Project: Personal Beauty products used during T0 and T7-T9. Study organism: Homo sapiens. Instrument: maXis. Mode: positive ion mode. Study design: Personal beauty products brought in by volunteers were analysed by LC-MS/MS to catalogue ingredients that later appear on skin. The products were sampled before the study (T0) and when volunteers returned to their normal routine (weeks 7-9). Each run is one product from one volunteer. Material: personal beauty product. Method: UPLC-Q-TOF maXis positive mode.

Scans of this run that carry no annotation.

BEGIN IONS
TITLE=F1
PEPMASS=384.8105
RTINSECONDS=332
160.102 9
193.097 9
226.216 21
241.146 10
246.144 14
263.201 57
266.135 12
268.164 9
269.267 11
270.174 15
271.169 10
272.203 36
272.708 19
282.169 17
283.178 17
284.715 10
288.184 12
289.198 9
290.187 11
300.181 31
302.201 11
305.146 11
318.147 11
318.195 17
341.124 10
342.142 20
359.134 19
384.812 100
END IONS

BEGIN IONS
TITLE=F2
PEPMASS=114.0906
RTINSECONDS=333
114.053 19
114.092 100
END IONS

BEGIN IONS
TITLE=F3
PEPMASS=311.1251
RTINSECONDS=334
95.048 15
99.117 7
142.869 17
142.936 16
265.893 14
283.131 10
292.149 16
293.030 12
309.208 16
311.125 100
END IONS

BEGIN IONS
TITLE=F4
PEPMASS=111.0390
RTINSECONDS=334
79.017 56
88.022 100
97.029 50
99.898 24
105.084 60
END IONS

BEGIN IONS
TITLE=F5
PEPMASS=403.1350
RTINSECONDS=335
113.963 100
136.922 88
199.166 34
211.195 46
211.932 49
213.978 50
229.945 33
241.126 40
259.139 35
277.145 35
278.149 63
291.005 35
299.040 58
305.110 49
318.179 39
320.253 41
323.116 36
341.130 73
359.142 39
365.856 31
377.152 37
378.110 32
380.118 34
382.078 46
398.125 35
399.144 42
400.827 34
401.283 42
END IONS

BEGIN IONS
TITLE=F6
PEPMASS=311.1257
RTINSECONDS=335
85.100 33
86.071 17
128.151 27
142.939 54
156.816 35
160.948 20
168.018 3
174.010 26
254.291 10
285.094 27
293.197 11
304.257 24
307.082 20
309.131 34
311.126 100
END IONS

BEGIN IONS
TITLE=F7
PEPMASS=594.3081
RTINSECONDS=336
122.946 11
142.940 14
222.002 14
248.858 12
249.872 7
273.171 16
289.150 13
290.104 16
311.126 100
312.000 9
312.129 44
313.124 11
313.839 5
354.152 14
373.143 13
391.139 12
401.280 11
419.104 9
452.764 9
461.071 7
493.417 7
515.346 10
561.223 8
574.335 15
591.208 7
591.281 42
END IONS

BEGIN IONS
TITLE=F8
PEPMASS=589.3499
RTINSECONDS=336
112.041 28
115.079 20
172.942 19
190.953 31
225.001 18
265.106 18
277.135 21
286.153 27
289.144 100
290.155 18
291.144 23
300.187 15
301.137 19
301.171 16
305.117 25
306.169 21
309.222 24
309.271 19
341.130 18
360.129 21
421.096 17
422.084 26
425.054 16
441.085 24
489.437 17
513.083 23
545.348 15
587.265 20
END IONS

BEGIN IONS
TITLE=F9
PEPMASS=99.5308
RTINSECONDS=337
88.020 100
89.028 10
97.028 65
END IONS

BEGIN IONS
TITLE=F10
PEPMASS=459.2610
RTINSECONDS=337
89.058 19
133.088 22
136.140 2
165.162 17
198.146 24
229.207 28
240.149 18
245.122 23
308.799 18
311.130 20
341.146 14
356.314 23
361.190 21
371.969 16
379.302 100
380.307 35
381.313 29
381.896 6
383.120 7
407.160 20
414.165 17
420.199 8
439.079 12
END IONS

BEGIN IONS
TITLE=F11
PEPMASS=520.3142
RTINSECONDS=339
133.085 40
134.088 13
141.166 16
177.112 28
263.155 16
266.214 18
268.262 16
280.224 23
281.227 13
283.167 16
331.224 18
367.820 13
371.022 16
373.124 14
403.953 21
423.330 68
424.327 16
425.349 15
425.411 15
429.204 20
431.666 20
434.160 16
440.358 100
440.405 12
441.351 30
445.135 18
445.311 32
499.160 13
END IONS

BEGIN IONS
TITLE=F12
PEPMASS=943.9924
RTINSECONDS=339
283.971 50
313.124 35
321.154 35
331.206 47
343.124 48
344.129 38
357.140 39
408.332 34
477.252 35
505.295 38
525.299 45
541.236 41
567.338 38
591.277 72
597.557 41
599.288 36
614.331 38
616.116 43
635.301 35
671.333 39
713.135 35
734.229 39
792.565 35
876.176 34
877.418 45
891.127 34
918.893 40
943.992 100
END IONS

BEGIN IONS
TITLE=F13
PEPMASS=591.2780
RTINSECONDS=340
113.133 5
122.066 5
124.991 4
135.102 5
141.168 5
177.112 5
211.216 6
224.036 4
229.221 5
265.093 5
281.054 5
326.232 4
407.095 5
415.295 5
421.137 4
436.674 6
440.721 4
467.285 4
467.363 5
471.327 11
487.324 6
488.320 4
490.343 5
511.385 10
512.381 4
539.860 5
585.181 4
591.278 100
END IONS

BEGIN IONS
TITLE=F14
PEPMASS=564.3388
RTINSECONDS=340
117.090 14
132.074 10
133.083 26
229.212 17
243.168 9
253.138 11
253.212 10
254.211 12
283.177 11
284.869 10
323.935 11
324.300 10
328.210 11
355.153 18
367.138 9
380.308 11
467.355 34
468.354 13
468.412 12
468.898 9
483.282 9
484.385 100
484.475 12
485.393 27
485.460 10
486.388 9
489.333 11
517.839 11
END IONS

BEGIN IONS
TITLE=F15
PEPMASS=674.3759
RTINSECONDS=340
140.948 5
211.204 6
212.132 5
221.117 5
225.149 6
248.263 5
249.260 9
253.213 14
269.180 6
283.224 6
288.197 5
302.173 5
328.212 6
333.174 6
349.142 8
355.155 8
364.185 4
367.146 7
406.165 5
533.376 7
576.991 6
577.392 100
578.071 5
578.181 5
578.394 47
579.358 11
579.406 16
580.352 7
END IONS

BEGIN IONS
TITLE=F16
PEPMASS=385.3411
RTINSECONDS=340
89.058 30
111.031 27
123.118 24
151.096 45
169.200 23
221.138 23
243.160 25
244.164 22
248.256 26
267.159 36
271.180 23
282.218 30
282.278 100
282.342 26
283.283 83
284.279 26
287.190 52
289.711 22
305.203 28
305.267 52
321.193 23
326.254 27
327.278 27
333.722 25
344.211 31
345.226 30
367.145 81
367.260 23
END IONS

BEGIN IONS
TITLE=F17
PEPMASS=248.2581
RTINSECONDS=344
81.080 39
85.102 57
127.147 31
169.196 71
203.172 43
207.137 100
208.147 42
225.141 41
225.177 59
231.230 50
232.239 31
248.256 27
END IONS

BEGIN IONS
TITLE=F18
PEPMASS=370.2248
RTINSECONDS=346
89.064 9
104.041 8
107.071 23
127.073 6
142.940 8
168.144 8
187.025 12
205.046 6
207.084 6
211.215 6
227.222 7
242.155 7
244.164 7
245.174 7
263.161 9
268.262 100
268.330 9
269.270 21
270.272 6
275.259 14
276.258 7
279.074 7
282.282 10
287.182 8
289.227 7
290.259 6
355.217 18
368.147 7
END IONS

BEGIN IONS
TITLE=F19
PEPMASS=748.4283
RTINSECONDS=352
223.137 4
261.171 6
275.255 4
287.190 5
288.191 4
293.286 4
297.240 100
298.243 16
299.244 6
305.197 4
313.210 10
314.207 4
331.216 13
355.210 5
377.196 45
378.199 13
393.161 18
399.180 5
411.171 37
411.256 3
412.174 6
429.178 6
430.178 3
571.495 3
651.427 6
667.409 42
668.415 14
669.416 5
END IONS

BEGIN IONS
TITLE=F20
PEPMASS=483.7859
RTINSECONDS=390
83.049 49
89.058 75
102.068 48
124.077 55
133.085 83
166.092 42
177.115 65
188.100 42
200.126 48
210.123 56
221.139 40
237.145 53
254.142 44
275.150 49
296.193 44
301.289 43
316.221 42
337.170 43
345.249 48
351.210 49
352.200 42
357.764 43
432.814 85
433.329 100
435.304 49
443.812 65
446.785 47
480.720 46
END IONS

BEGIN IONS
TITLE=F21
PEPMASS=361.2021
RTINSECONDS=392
159.115 7
163.072 7
171.067 5
175.095 7
232.074 6
247.177 10
275.149 14
279.181 4
280.847 6
281.245 100
281.311 8
281.771 6
282.250 17
282.285 5
282.740 5
283.000 4
283.255 9
284.316 2
284.759 3
301.144 5
322.266 7
329.747 7
334.158 9
341.209 6
347.272 9
359.145 7
359.228 6
END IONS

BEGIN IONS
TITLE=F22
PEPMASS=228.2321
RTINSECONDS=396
88.076 8
107.082 10
133.106 8
135.118 8
139.113 10
149.135 11
167.145 11
213.862 12
228.232 100
END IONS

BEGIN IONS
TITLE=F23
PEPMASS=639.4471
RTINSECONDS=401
133.083 47
168.100 36
177.108 40
205.018 39
257.248 37
301.268 43
302.280 43
303.255 34
309.207 35
313.740 48
318.207 39
417.262 35
420.223 36
429.220 34
470.368 47
515.355 38
521.765 36
538.337 39
547.332 45
559.399 35
559.439 47
630.935 46
631.423 100
632.608 37
633.363 39
633.422 47
633.919 35
639.451 73
END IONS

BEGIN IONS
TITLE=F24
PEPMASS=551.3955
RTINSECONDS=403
87.043 37
89.061 73
102.069 47
133.085 68
169.990 34
177.110 71
178.114 57
213.218 49
232.133 38
239.155 33
241.120 42
299.356 33
335.764 38
405.745 33
433.432 44
450.773 37
458.788 57
459.318 35
461.253 40
468.292 33
468.384 35
473.352 100
501.317 40
527.000 35
534.851 36
542.885 57
545.339 33
551.395 60
END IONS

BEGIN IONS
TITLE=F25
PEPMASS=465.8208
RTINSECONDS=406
89.061 30
99.116 17
133.087 21
177.113 21
210.112 28
232.128 31
240.109 17
251.176 17
254.137 18
261.211 18
265.158 21
276.160 30
283.171 24
287.188 16
297.186 19
298.178 18
325.272 30
333.179 25
369.296 100
373.215 42
373.724 17
375.212 18
422.293 17
440.204 26
449.249 39
454.832 37
457.310 26
463.354 20
END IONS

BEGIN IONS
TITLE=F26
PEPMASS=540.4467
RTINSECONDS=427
80.056 28
89.058 54
111.075 28
117.091 37
124.077 28
127.153 26
133.087 100
142.088 27
142.173 25
146.092 26
155.098 23
177.110 58
179.110 24
199.130 47
212.138 24
221.138 70
232.139 30
275.218 26
320.199 27
327.188 26
327.756 28
329.338 24
349.788 26
352.246 34
457.346 41
523.418 93
524.429 29
540.448 85
END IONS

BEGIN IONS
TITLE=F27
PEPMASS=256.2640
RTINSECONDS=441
95.015 9
118.971 10
130.123 11
174.175 2
182.801 2
187.908 3
189.122 7
212.810 4
215.076 8
216.852 12
236.968 7
237.020 5
242.174 8
256.263 100
END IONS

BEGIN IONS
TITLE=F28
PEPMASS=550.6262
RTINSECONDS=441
107.068 6
115.952 4
133.086 4
134.083 5
147.028 5
155.095 4
177.105 5
186.119 4
199.126 4
253.173 5
261.140 4
282.191 5
296.338 4
298.345 22
299.351 6
312.664 5
322.130 4
413.130 4
510.021 5
523.323 5
526.991 5
538.475 5
542.913 5
548.095 6
548.356 32
548.494 5
548.854 39
550.626 100
END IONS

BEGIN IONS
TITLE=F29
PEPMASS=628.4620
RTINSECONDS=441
133.086 36
158.964 38
189.131 56
218.844 30
251.077 45
269.167 27
277.098 32
337.283 54
368.854 37
441.226 42
448.299 36
450.782 28
496.455 35
525.253 39
526.334 88
534.304 47
541.233 48
545.408 41
546.407 31
547.378 45
548.849 37
551.325 34
563.325 51
591.169 39
596.813 68
625.378 38
626.468 36
628.461 100
END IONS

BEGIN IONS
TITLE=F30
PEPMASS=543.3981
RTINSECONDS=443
89.063 55
115.070 34
133.084 42
161.049 38
173.062 43
178.111 41
206.107 35
223.905 35
232.127 50
260.899 38
285.279 36
301.316 50
319.290 40
327.199 65
327.760 51
339.221 37
348.971 42
436.778 49
495.215 48
495.382 39
496.393 37
510.016 38
510.299 48
511.306 40
520.177 35
537.567 37
540.408 49
541.416 100
END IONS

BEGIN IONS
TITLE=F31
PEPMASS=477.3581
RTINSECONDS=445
89.059 100
132.074 22
133.086 85
177.113 45
188.101 39
188.131 22
210.117 60
221.141 39
230.154 22
276.155 51
298.157 22
305.749 23
308.740 21
350.273 34
362.721 45
370.743 21
373.215 32
373.713 24
374.269 23
377.216 34
379.239 26
421.237 36
468.842 48
469.353 75
469.831 23
471.322 52
471.828 44
472.316 23
END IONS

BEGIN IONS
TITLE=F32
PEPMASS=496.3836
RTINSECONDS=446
89.062 5
99.113 5
117.090 5
133.085 19
161.084 5
169.194 7
175.087 6
177.114 8
205.112 8
213.231 5
239.142 5
257.250 9
281.210 5
283.171 23
283.201 6
301.269 7
311.171 8
411.858 5
424.939 5
427.188 5
438.292 5
451.356 19
452.369 14
460.819 5
476.020 5
479.413 5
480.361 7
496.384 100
END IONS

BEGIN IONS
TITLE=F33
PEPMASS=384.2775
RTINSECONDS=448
99.130 20
107.070 35
127.152 28
162.105 28
168.794 15
170.197 29
188.970 33
221.138 24
225.258 76
226.264 29
227.780 27
284.088 26
287.291 100
287.334 47
288.304 46
289.299 19
304.329 55
305.312 26
306.212 14
309.953 10
324.325 28
367.276 21
END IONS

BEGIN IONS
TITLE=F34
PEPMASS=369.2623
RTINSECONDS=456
133.100 24
141.165 23
233.920 21
250.174 20
251.162 9
268.262 46
301.213 14
302.888 6
310.177 12
324.321 19
325.322 19
330.711 16
331.210 16
335.300 15
350.316 12
351.117 13
366.031 12
367.184 20
367.275 32
369.263 100
END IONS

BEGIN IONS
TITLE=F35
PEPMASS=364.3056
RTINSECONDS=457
89.058 30
107.068 33
129.071 36
133.089 50
151.096 100
158.964 44
198.039 39
238.912 33
252.863 34
261.114 32
267.965 28
283.264 26
286.990 36
294.836 4
302.017 44
307.267 34
308.816 28
319.274 29
336.141 35
345.293 33
347.314 99
348.328 66
362.309 20
END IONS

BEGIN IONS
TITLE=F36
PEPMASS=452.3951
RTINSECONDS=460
75.065 4
89.058 11
127.147 3
133.085 15
139.143 3
151.093 3
152.097 3
157.155 4
177.109 17
233.158 3
239.152 13
285.281 3
313.712 3
329.306 7
347.320 3
353.206 4
353.305 20
354.309 8
354.361 3
371.267 3
375.389 3
387.279 3
388.658 3
433.259 4
435.368 100
436.376 28
437.377 6
452.395 17
END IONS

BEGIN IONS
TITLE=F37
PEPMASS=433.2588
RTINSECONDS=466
177.108 22
210.982 29
239.155 39
264.175 12
270.281 35
283.261 25
302.249 24
313.307 24
327.253 25
353.306 100
353.370 34
354.300 51
354.331 32
355.931 4
356.430 7
359.130 18
418.379 43
419.374 24
END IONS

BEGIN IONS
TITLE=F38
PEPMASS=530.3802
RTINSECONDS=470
97.110 20
107.024 50
113.135 30
133.079 23
151.055 21
153.060 23
169.192 25
177.113 23
190.122 28
197.064 25
198.078 21
204.995 21
330.812 18
345.167 20
347.164 38
375.344 18
376.348 17
395.218 23
408.343 16
431.294 18
447.293 23
455.241 20
469.380 19
473.334 19
493.257 19
513.369 24
515.384 33
530.380 100
END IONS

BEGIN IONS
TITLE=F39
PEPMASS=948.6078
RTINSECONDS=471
121.105 10
173.994 11
324.328 14
396.250 10
397.327 100
398.333 22
399.325 13
419.441 11
441.353 13
442.358 16
445.722 10
472.338 10
475.889 10
477.282 54
478.283 24
479.283 15
480.411 11
485.381 15
486.383 11
487.569 10
499.265 28
543.286 19
544.289 9
565.336 9
587.307 17
849.626 11
873.593 11
873.658 9
END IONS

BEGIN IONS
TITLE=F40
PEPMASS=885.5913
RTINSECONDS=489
89.070 8
131.066 9
133.109 9
177.112 16
221.137 8
225.264 8
265.181 9
277.095 8
309.195 9
313.314 7
355.234 8
383.113 7
402.365 8
423.327 8
459.263 9
487.298 8
547.332 8
719.375 8
772.571 7
788.612 100
789.394 7
789.618 73
790.621 14
793.567 56
793.642 8
868.574 8
869.575 8
881.398 7
END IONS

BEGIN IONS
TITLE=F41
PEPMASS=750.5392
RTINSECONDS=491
89.062 19
90.975 20
177.115 21
237.155 20
253.965 28
285.276 15
289.319 13
313.311 16
342.267 19
352.740 22
412.840 16
481.872 22
492.803 15
646.711 16
649.439 16
656.536 21
656.582 17
656.617 21
656.663 17
657.547 14
674.387 15
674.511 20
677.628 19
703.502 16
715.649 28
746.599 14
748.558 16
750.544 100
END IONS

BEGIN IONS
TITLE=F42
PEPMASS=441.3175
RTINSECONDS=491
107.068 28
181.945 22
203.864 32
214.179 39
215.064 19
240.241 50
255.227 10
276.160 52
287.105 40
302.201 21
315.190 29
317.927 39
324.812 23
347.784 27
363.302 8
381.341 22
395.286 51
401.249 29
408.409 28
409.156 30
423.347 27
438.479 17
439.337 59
439.479 29
441.324 100
END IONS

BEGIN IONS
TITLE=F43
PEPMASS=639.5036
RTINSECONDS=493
87.044 18
89.059 38
111.113 18
113.131 17
117.090 24
127.149 18
133.083 22
155.182 22
177.109 35
178.112 16
219.115 17
230.757 22
238.215 17
251.998 19
266.159 30
294.939 24
313.306 17
327.219 33
337.974 16
353.214 19
357.352 17
411.346 19
427.891 16
471.261 26
560.404 18
595.489 18
637.435 17
639.511 100
END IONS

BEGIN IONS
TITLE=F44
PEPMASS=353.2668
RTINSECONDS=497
79.019 6
83.085 5
99.061 4
103.125 6
134.943 5
147.077 5
186.896 3
208.822 3
216.914 4
226.946 3
241.034 5
244.916 5
255.793 5
263.122 5
293.262 4
295.277 4
313.297 6
314.315 5
328.686 2
330.780 6
331.306 3
332.311 4
334.245 3
338.350 3
349.294 4
351.298 10
353.267 100
END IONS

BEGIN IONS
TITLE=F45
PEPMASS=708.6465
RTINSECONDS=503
165.929 15
194.117 10
196.991 14
219.021 10
231.875 9
263.148 9
291.029 9
353.302 100
353.353 17
354.305 42
355.327 13
361.171 9
362.203 13
374.834 9
375.350 11
378.323 14
379.339 10
380.320 13
411.830 12
421.328 10
445.341 10
455.237 10
470.794 11
516.791 13
571.037 11
641.413 10
705.448 10
705.521 13
END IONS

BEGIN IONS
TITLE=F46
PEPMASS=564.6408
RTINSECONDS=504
89.069 22
97.100 14
124.086 14
156.045 16
165.123 15
168.041 21
184.895 14
208.167 23
217.112 20
264.863 19
268.261 17
283.231 15
293.203 16
297.302 19
298.350 34
299.349 17
303.158 17
312.365 14
353.292 17
437.239 16
483.806 16
505.340 16
519.393 15
521.379 19
527.392 15
528.402 16
543.390 18
564.644 100
END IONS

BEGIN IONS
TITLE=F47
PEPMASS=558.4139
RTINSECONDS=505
100.936 17
107.024 29
107.093 12
109.024 33
111.046 12
133.083 14
151.055 23
155.180 15
178.117 13
195.119 15
197.224 10
239.103 16
272.020 11
285.282 13
320.851 14
330.112 14
346.170 19
347.161 14
356.063 16
423.258 16
426.905 12
527.384 12
539.450 12
541.364 12
541.407 12
543.397 15
556.438 13
558.414 100
END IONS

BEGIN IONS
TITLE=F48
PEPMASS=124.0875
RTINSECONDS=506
105.015 19
105.950 16
124.087 100
END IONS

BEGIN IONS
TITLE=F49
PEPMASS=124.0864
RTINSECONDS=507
99.113 4
115.141 13
124.088 100
END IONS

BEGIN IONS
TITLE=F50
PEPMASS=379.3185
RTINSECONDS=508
128.958 15
162.987 12
170.129 13
205.086 9
213.034 9
268.786 10
283.850 8
334.176 15
336.980 13
337.915 17
343.706 9
352.735 19
359.186 9
373.834 13
379.317 100
END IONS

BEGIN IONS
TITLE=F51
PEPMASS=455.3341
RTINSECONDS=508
96.000 13
125.031 19
142.026 12
181.047 15
181.952 13
230.008 8
241.157 10
254.250 7
273.944 14
275.129 11
284.201 30
284.836 15
302.215 12
331.253 15
337.303 42
338.310 13
374.738 15
398.823 13
439.324 9
439.828 12
440.350 11
450.946 8
452.332 16
453.364 11
453.491 14
453.521 4
455.333 100
END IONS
